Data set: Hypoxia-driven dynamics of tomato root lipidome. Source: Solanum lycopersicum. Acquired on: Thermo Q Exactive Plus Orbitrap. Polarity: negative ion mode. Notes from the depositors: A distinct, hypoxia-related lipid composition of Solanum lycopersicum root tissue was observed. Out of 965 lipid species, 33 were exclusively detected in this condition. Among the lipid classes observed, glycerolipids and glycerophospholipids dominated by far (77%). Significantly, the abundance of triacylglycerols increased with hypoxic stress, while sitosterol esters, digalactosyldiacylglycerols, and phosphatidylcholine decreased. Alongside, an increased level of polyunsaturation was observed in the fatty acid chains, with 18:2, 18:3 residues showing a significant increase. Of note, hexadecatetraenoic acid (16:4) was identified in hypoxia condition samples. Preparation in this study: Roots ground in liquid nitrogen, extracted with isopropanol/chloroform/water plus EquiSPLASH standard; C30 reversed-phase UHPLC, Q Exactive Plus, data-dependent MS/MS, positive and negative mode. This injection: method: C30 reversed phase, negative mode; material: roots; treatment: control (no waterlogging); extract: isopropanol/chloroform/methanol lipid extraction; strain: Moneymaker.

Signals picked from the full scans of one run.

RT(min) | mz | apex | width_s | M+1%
39.02 | 363.944 | 1.1e5 | 52 | -
39.02 | 358.826 | 6.6e4 | 37 | -
39.04 | 160.917 | 4.3e5 | 17 | -
39.04 | 335.912 | 3.9e5 | 71 | 26
39.05 | 134.921 | 1.7e5 | 17 | -
39.07 | 131.914 | 2.6e5 | 15 | -
39.07 | 115.879 | 1.1e5 | 6 | -
39.08 | 115.915 | 1.2e5 | 12 | -
39.09 | 117.918 | 4.5e5 | 3 | -
39.09 | 144.917 | 1.1e5 | 30 | -
39.09 | 202.857 | 7.5e4 | 63 | -
39.10 | 113.023 | 8.1e4 | 8 | -
39.14 | 116.924 | 7.5e4 | 17 | -
39.15 | 115.915 | 1.2e5 | 8 | -
39.15 | 118.931 | 7.6e4 | 43 | -
39.16 | 144.917 | 1.1e5 | 14 | -
39.16 | 115.960 | 1.1e5 | 11 | -
39.17 | 117.935 | 6.0e5 | 5 | -
39.17 | 100.924 | 3.3e5 | 5 | -
39.17 | 115.916 | 1.2e5 | 3 | -
39.18 | 160.978 | 7.1e4 | 6 | -
39.23 | 115.916 | 8.7e4 | 2 | -
39.23 | 134.893 | 4.9e5 | 7 | -
39.23 | 144.980 | 8.6e4 | 13 | -
39.26 | 115.879 | 1.0e5 | 6 | -
39.28 | 117.918 | 4.2e5 | 7 | -
39.31 | 134.893 | 5.2e5 | 7 | -
39.31 | 115.879 | 1.1e5 | 6 | -
39.31 | 115.924 | 9.3e4 | 4 | -
39.32 | 131.914 | 2.2e5 | 6 | -
39.33 | 144.866 | 9.2e4 | 19 | -
39.36 | 115.915 | 1.2e5 | 10 | -
39.37 | 117.935 | 5.9e5 | 6 | -
39.37 | 134.893 | 4.7e5 | 5 | -
39.38 | 101.932 | 3.9e5 | 24 | -
39.38 | 115.959 | 1.1e5 | 17 | -
39.40 | 144.867 | 6.5e4 | 4 | -
39.42 | 100.925 | 3.1e5 | 8 | -
39.42 | 115.915 | 1.2e5 | 18 | -
39.45 | 117.918 | 4.3e5 | 6 | -
39.45 | 130.928 | 2.9e5 | 22 | -
39.45 | 134.921 | 1.6e5 | 28 | -
39.45 | 113.023 | 9.2e4 | 11 | -
39.46 | 134.893 | 5.3e5 | 6 | -
39.46 | 131.914 | 2.5e5 | 19 | -
39.46 | 193.931 | 7.0e4 | 15 | -
39.48 | 148.938 | 9.1e4 | 22 | -
39.49 | 144.979 | 8.3e4 | 5 | -
39.51 | 117.918 | 4.2e5 | 9 | -
39.53 | 144.866 | 8.8e4 | 6 | -
39.53 | 115.915 | 1.1e5 | 9 | -
39.54 | 144.917 | 9.5e4 | 15 | -
39.60 | 134.894 | 5.2e5 | 3 | -
39.61 | 118.923 | 3.9e5 | 14 | -
39.61 | 115.915 | 9.3e4 | 6 | -
39.64 | 117.935 | 6.0e5 | 17 | -
39.65 | 117.918 | 4.3e5 | 4 | -
39.65 | 115.959 | 1.0e5 | 11 | -
39.65 | 144.979 | 8.8e4 | 8 | -
39.67 | 144.917 | 1.1e5 | 12 | -
39.67 | 144.867 | 8.3e4 | 11 | -
39.67 | 128.927 | 6.7e4 | 29 | -
39.70 | 115.960 | 8.8e4 | 5 | -
39.72 | 117.918 | 4.0e5 | 3 | -
39.78 | 131.914 | 2.4e5 | 10 | -
39.79 | 134.893 | 5.4e5 | 7 | -
39.79 | 115.915 | 9.4e4 | 10 | -
39.81 | 100.925 | 3.3e5 | 6 | -
39.81 | 115.878 | 1.0e5 | 8 | -
39.81 | 115.960 | 9.3e4 | 8 | -
39.85 | 101.940 | 1.7e5 | 61 | -
39.85 | 134.921 | 1.5e5 | 25 | -
39.85 | 144.865 | 8.3e4 | 25 | -
39.86 | 117.918 | 4.2e5 | 10 | -
39.86 | 148.938 | 7.2e4 | 3 | -
39.87 | 134.893 | 5.1e5 | 7 | -
39.87 | 101.932 | 3.5e5 | 26 | -
39.87 | 115.915 | 1.0e5 | 10 | -
39.87 | 144.917 | 1.0e5 | 7 | -
39.88 | 144.917 | 1.0e5 | 4 | -
39.89 | 115.879 | 9.7e4 | 8 | -
39.91 | 116.924 | 7.0e4 | 23 | -
39.94 | 113.023 | 7.6e4 | 4 | -
39.95 | 117.918 | 3.9e5 | 22 | -
39.95 | 115.915 | 9.5e4 | 5 | -
39.95 | 130.928 | 2.3e5 | 17 | -
39.96 | 117.935 | 5.3e5 | 12 | -
39.96 | 115.959 | 1.0e5 | 4 | -
40.02 | 113.925 | 5.8e5 | 3 | -
40.04 | 115.915 | 9.3e4 | 9 | -
40.04 | 144.867 | 7.3e4 | 7 | -
40.05 | 100.925 | 3.2e5 | 8 | -
40.06 | 134.893 | 4.3e5 | 4 | -
40.08 | 113.023 | 7.4e4 | 6 | -
40.09 | 115.959 | 9.5e4 | 4 | -
40.10 | 115.915 | 9.5e4 | 11 | -
40.11 | 115.879 | 9.7e4 | 16 | -
40.12 | 113.925 | 6.0e5 | 2 | -
40.13 | 148.938 | 9.1e4 | 26 | -
40.15 | 113.925 | 5.7e5 | 2 | -
40.18 | 144.980 | 6.8e4 | 8 | -
40.18 | 115.880 | 6.6e4 | 8 | -
40.19 | 134.893 | 4.2e5 | 6 | -
40.23 | 115.960 | 7.9e4 | 5 | -
40.24 | 134.893 | 4.3e5 | 7 | -
40.24 | 134.921 | 1.2e5 | 16 | -
40.24 | 115.915 | 1.0e5 | 11 | -
40.24 | 144.917 | 9.5e4 | 19 | -
40.25 | 101.932 | 3.3e5 | 21 | 8
40.27 | 131.914 | 2.5e5 | 3 | -
40.28 | 100.925 | 3.2e5 | 3 | -
40.30 | 115.878 | 9.1e4 | 4 | -
40.32 | 193.931 | 6.8e4 | 6 | -
40.33 | 100.925 | 2.9e5 | 3 | -
40.33 | 144.917 | 9.1e4 | 21 | -
40.33 | 115.915 | 8.5e4 | 11 | -
40.36 | 117.918 | 3.6e5 | 9 | -
40.36 | 113.023 | 7.9e4 | 8 | -
40.41 | 117.935 | 4.7e5 | 4 | -
40.41 | 115.915 | 9.8e4 | 9 | -
40.44 | 117.918 | 3.5e5 | 5 | -
40.45 | 115.879 | 9.3e4 | 9 | -
40.48 | 100.925 | 3.2e5 | 7 | -
40.48 | 131.914 | 2.8e5 | 11 | -
40.50 | 101.932 | 3.1e5 | 18 | -
40.51 | 115.915 | 9.4e4 | 10 | -
40.52 | 134.893 | 4.7e5 | 6 | -
40.52 | 117.918 | 3.5e5 | 3 | -
40.53 | 115.915 | 9.6e4 | 16 | -
40.54 | 100.925 | 3.3e5 | 7 | -
40.54 | 148.938 | 9.5e4 | 38 | -
40.54 | 144.866 | 8.1e4 | 10 | -
40.55 | 113.925 | 6.0e5 | 9 | -
40.56 | 117.935 | 4.9e5 | 4 | -
40.60 | 144.978 | 8.3e4 | 5 | 11
40.61 | 115.959 | 9.4e4 | 7 | -
40.61 | 113.023 | 7.8e4 | 5 | -
40.64 | 117.918 | 4.0e5 | 9 | -
40.64 | 100.925 | 3.4e5 | 6 | -
40.66 | 134.894 | 3.0e5 | 2 | -
40.67 | 144.917 | 9.8e4 | 18 | -
40.67 | 115.915 | 9.6e4 | 23 | -
40.68 | 115.879 | 9.0e4 | 6 | -
40.69 | 134.894 | 4.1e5 | 2 | -
40.73 | 117.935 | 4.8e5 | 2 | -
40.75 | 131.914 | 2.8e5 | 15 | -
40.75 | 115.960 | 9.0e4 | 10 | -
40.75 | 144.917 | 7.1e4 | 4 | -
40.75 | 113.023 | 7.0e4 | 6 | -
40.77 | 117.935 | 4.6e5 | 3 | -
40.77 | 134.894 | 3.5e5 | 3 | -
40.78 | 144.917 | 9.5e4 | 21 | -
40.81 | 113.925 | 5.1e5 | 2 | -
40.82 | 117.918 | 3.5e5 | 3 | -
40.82 | 144.865 | 8.2e4 | 2 | -
40.87 | 131.914 | 3.0e5 | 2 | -
40.87 | 193.930 | 6.9e4 | 7 | -
40.88 | 117.918 | 3.7e5 | 6 | -
40.88 | 100.925 | 3.5e5 | 4 | -
40.90 | 115.880 | 8.8e4 | 6 | -
40.91 | 134.893 | 4.1e5 | 5 | -
40.92 | 113.023 | 7.3e4 | 3 | -
40.93 | 100.925 | 3.1e5 | 3 | -
40.94 | 115.915 | 1.1e5 | 6 | -
40.96 | 144.917 | 9.9e4 | 6 | -
40.96 | 144.867 | 7.8e4 | 8 | -
